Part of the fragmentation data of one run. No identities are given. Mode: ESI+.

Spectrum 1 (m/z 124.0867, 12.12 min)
mz,intensity
124.087,999
124.039,120
123.088,101
124.218,19

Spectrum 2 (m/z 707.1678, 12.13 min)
mz,intensity
707.167,999
373.100,55
447.113,24
357.057,23
371.098,22
223.062,19
224.066,19
448.109,16
184.075,15
313.281,14
430.086,13
226.063,12
703.469,12
299.060,11
227.041,10
372.106,10
508.383,10
704.210,10
446.123,10
429.091,9
362.026,9
432.083,9
355.064,9
675.805,8
241.139,7
343.004,7
686.423,7
371.296,7
372.970,7
197.115,7
435.311,7
583.075,7

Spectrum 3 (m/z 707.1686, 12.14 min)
mz,intensity
707.168,999
373.094,36
356.071,30
300.064,29
372.096,28
299.060,26
313.264,24
537.489,24
225.041,20
449.117,20
327.295,16
285.013,15
391.112,15
445.111,15
149.137,14
432.087,14
703.619,14
301.052,14
491.444,13
81.030,13
224.069,13
155.036,12
430.092,12
625.929,12
355.069,12
483.257,12
705.514,12
545.531,11
705.273,11
314.275,11
446.112,11
704.654,11
371.119,10
374.093,10
704.476,10
671.166,10

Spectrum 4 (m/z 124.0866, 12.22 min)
mz,intensity
124.087,999
84.042,31

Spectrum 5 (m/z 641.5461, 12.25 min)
mz,intensity
641.549,999
639.534,979
638.515,45

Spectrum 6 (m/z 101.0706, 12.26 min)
mz,intensity
101.071,999
84.078,35

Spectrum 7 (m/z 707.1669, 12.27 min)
mz,intensity
707.169,999
705.474,142
547.538,94
703.480,90
491.827,88
669.193,67
313.280,61
604.539,59
157.116,54
285.252,54
705.552,54
373.100,46
703.619,46
374.099,44
704.388,44
371.091,42
633.503,42
538.172,40
705.515,40
209.021,38
445.128,38
225.068,36
364.260,36
699.175,36
704.612,36
356.065,33
643.553,33
268.973,29
561.532,29
640.511,29
692.156,29
704.672,29
287.008,27
448.109,27
698.740,27
190.968,25

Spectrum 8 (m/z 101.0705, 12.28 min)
mz,intensity
101.071,999
98.006,119

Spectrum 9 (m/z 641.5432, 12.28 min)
mz,intensity
641.546,999
639.533,881
215.161,45

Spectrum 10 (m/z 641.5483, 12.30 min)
mz,intensity
641.548,999
639.529,938
81.031,60
487.828,51

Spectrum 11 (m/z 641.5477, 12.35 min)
mz,intensity
641.547,999
639.530,723

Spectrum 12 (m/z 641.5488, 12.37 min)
mz,intensity
641.545,999
639.534,927

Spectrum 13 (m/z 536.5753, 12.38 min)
mz,intensity
536.576,999
284.299,232
161.875,73
274.799,71
371.252,58
534.563,54
534.427,51
313.261,47
258.972,42
533.556,42
325.803,39
282.287,37
430.079,37
341.362,36
260.072,34
316.783,32
323.971,29
359.286,29
264.819,27
477.684,27
534.346,27
489.804,25
162.997,22
354.952,22

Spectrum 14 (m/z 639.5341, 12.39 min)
mz,intensity
639.533,999
637.522,92
277.255,63
157.097,45
622.670,34
357.300,32
354.015,31
164.111,30
447.288,30
636.467,30
99.081,28
545.776,27
284.829,26
637.437,26
633.091,25
636.160,24
637.142,24
199.173,23
476.460,23
573.526,23
424.719,22
143.105,21
330.269,21
367.792,21
415.778,21
546.627,21
637.278,20
134.016,19
273.189,19
524.656,19
601.955,17

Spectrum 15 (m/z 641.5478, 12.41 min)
mz,intensity
641.547,999
639.531,887
639.595,47
638.509,41

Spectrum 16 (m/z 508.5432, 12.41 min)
mz,intensity
508.548,999
256.265,78
190.905,57
153.129,28
284.294,26
131.120,23
280.947,23
459.928,23
485.291,23
451.805,22
284.248,20
289.138,20
340.344,19
414.039,16
258.272,15
506.752,15
338.191,14
310.112,10

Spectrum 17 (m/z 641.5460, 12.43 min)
mz,intensity
641.545,999
639.531,800

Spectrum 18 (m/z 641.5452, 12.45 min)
mz,intensity
641.545,999
639.530,688
639.444,55
117.092,40
638.509,30

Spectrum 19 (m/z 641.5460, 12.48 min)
mz,intensity
641.545,999
639.535,604
330.259,45
639.275,31
617.428,27

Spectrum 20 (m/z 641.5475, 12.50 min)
mz,intensity
641.546,999
639.531,724
638.514,33

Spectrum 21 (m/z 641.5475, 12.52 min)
mz,intensity
641.547,999
639.532,820

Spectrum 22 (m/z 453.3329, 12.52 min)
mz,intensity
187.037,999
453.338,579
451.225,135
326.791,107
190.016,103
80.948,100
187.236,85
186.946,82
188.036,68
263.902,68
340.393,68
285.816,60
320.853,60
285.955,53
417.307,53
433.967,46

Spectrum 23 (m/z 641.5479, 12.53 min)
mz,intensity
641.547,999
639.533,636
639.454,35
638.516,29

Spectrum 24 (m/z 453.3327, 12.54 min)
mz,intensity
453.332,999
187.039,694
188.041,188
205.045,179
184.885,175
412.037,166
181.990,125
451.232,121
186.889,107
324.254,107
184.078,94
430.298,94
216.928,85
402.993,81
302.802,63
383.159,63
451.362,54

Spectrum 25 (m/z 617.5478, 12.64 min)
mz,intensity
617.554,999
615.535,710
545.887,149
403.393,146
264.184,131
309.279,120
615.590,117
135.102,102
132.088,91
121.063,85
235.236,79
293.696,79
527.496,79
155.029,76
553.352,76
221.226,73
297.007,73
547.538,73
571.500,73
573.551,73
540.001,70
476.846,67
573.380,67
575.521,67
147.121,64
426.251,64
377.270,61
615.388,61
433.411,58
434.401,58
266.283,55
273.148,55
332.267,55
614.509,55
614.976,55
245.237,53

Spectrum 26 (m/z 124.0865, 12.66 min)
mz,intensity
124.086,999
123.091,189
124.039,122

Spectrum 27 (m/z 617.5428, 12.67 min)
mz,intensity
617.549,999
615.528,472
573.522,366
263.243,183
264.173,157
615.584,137
135.115,126
525.353,109
165.127,106
124.121,103
287.197,100
430.269,89
231.158,86
387.270,86
571.531,86
121.100,83
336.290,80
217.195,77
137.133,74
614.464,72
614.517,72
201.165,69
209.996,69
371.288,69
516.342,69
122.068,66
309.284,63
352.797,63
356.323,63
383.302,63
510.997,63
139.156,60
211.109,60
270.263,60
345.768,60
381.288,60

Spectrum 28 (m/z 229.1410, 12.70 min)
mz,intensity
229.141,999
186.977,154
119.974,127
163.101,115
120.978,81
182.898,69
189.111,69
184.884,63
162.991,57
148.084,51
189.088,51
211.123,51
213.134,45

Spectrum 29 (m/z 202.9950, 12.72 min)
mz,intensity
162.908,999
197.990,479
161.973,403
135.992,302
179.979,234
135.005,207
127.057,177
163.963,177
179.960,128
163.055,124
176.118,121
102.095,117
156.975,106
162.872,106
176.996,102
133.972,87
157.981,87
159.066,87
198.979,87
181.973,83
120.027,79
140.996,72
201.138,72
120.058,68
160.913,57
189.885,57
199.982,57
180.923,49
196.974,49

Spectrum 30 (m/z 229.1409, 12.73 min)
mz,intensity
229.139,999
141.027,105
160.081,90
175.088,84
163.960,78
149.073,74
188.110,65
118.966,62
148.083,53
153.049,47
130.968,34

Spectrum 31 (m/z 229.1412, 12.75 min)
mz,intensity
229.140,999
168.070,105
185.071,79
204.986,76
142.980,64
184.881,64
212.104,59
163.970,53
186.982,47
119.970,44
205.989,32

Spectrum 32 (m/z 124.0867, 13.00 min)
mz,intensity
124.086,999
116.969,12

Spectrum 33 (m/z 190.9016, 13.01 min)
mz,intensity
108.903,999
119.044,962
104.000,925
149.078,888
150.070,851
135.085,814
146.092,777
148.086,666
123.975,592
136.096,407

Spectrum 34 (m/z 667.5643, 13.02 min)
mz,intensity
667.558,999
665.563,540
665.966,244
365.182,130
654.619,120
108.084,114
359.712,114
473.984,107
191.899,101
539.842,98
362.927,94
664.442,94
523.350,91
658.413,88
284.819,85
336.916,81
613.548,81
665.475,81
285.820,78
496.738,78
664.499,78
290.101,75
663.482,75
334.264,72
576.722,72
417.858,68
418.934,68
664.652,68
117.079,65
184.888,65
219.130,65
585.538,65
586.001,65
652.191,65
148.999,62
396.251,55

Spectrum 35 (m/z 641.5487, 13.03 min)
mz,intensity
641.546,999
639.530,602

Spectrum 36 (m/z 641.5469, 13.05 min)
mz,intensity
641.550,999
639.534,686
639.423,36
622.408,32
168.037,31
267.181,29
467.318,29

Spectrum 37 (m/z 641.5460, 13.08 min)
mz,intensity
641.546,999
639.531,628

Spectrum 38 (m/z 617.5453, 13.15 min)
mz,intensity
617.548,999
615.523,633
615.579,175
614.521,112
573.505,103
613.432,84
306.100,77
307.690,77
263.236,70
413.228,65
247.240,61
615.724,61
218.192,58
273.959,58
508.014,58
571.046,58
575.540,58
613.558,58
175.141,56
295.252,56
309.280,54
347.195,51
524.878,51
287.943,49
321.272,49
395.296,49
249.226,47
504.338,47
614.429,47
615.444,47
295.868,44
571.505,44
445.404,42

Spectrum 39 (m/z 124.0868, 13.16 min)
mz,intensity
124.088,999
107.061,24

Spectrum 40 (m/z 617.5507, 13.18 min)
mz,intensity
617.557,999
615.580,443
615.529,249
429.282,134
554.368,108
573.523,89
614.554,86
538.649,84
573.552,84
574.522,81
121.092,77
146.104,72
184.010,72
581.427,72
332.271,69
438.296,67
614.511,67
616.010,67
302.276,65
115.070,62
419.397,62
421.391,62
117.089,60
210.072,60
394.242,60
477.415,57
495.305,57
614.300,57
330.242,55
468.305,55
614.436,55
615.010,55
329.254,53
452.730,53
171.131,50
263.233,50

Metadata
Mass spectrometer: maXis
Study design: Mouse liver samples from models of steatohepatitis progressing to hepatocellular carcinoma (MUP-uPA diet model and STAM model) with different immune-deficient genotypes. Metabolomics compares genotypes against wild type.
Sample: run type: blank
Title: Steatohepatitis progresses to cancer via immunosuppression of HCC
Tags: HCC, NAFLD, NASH
Accession: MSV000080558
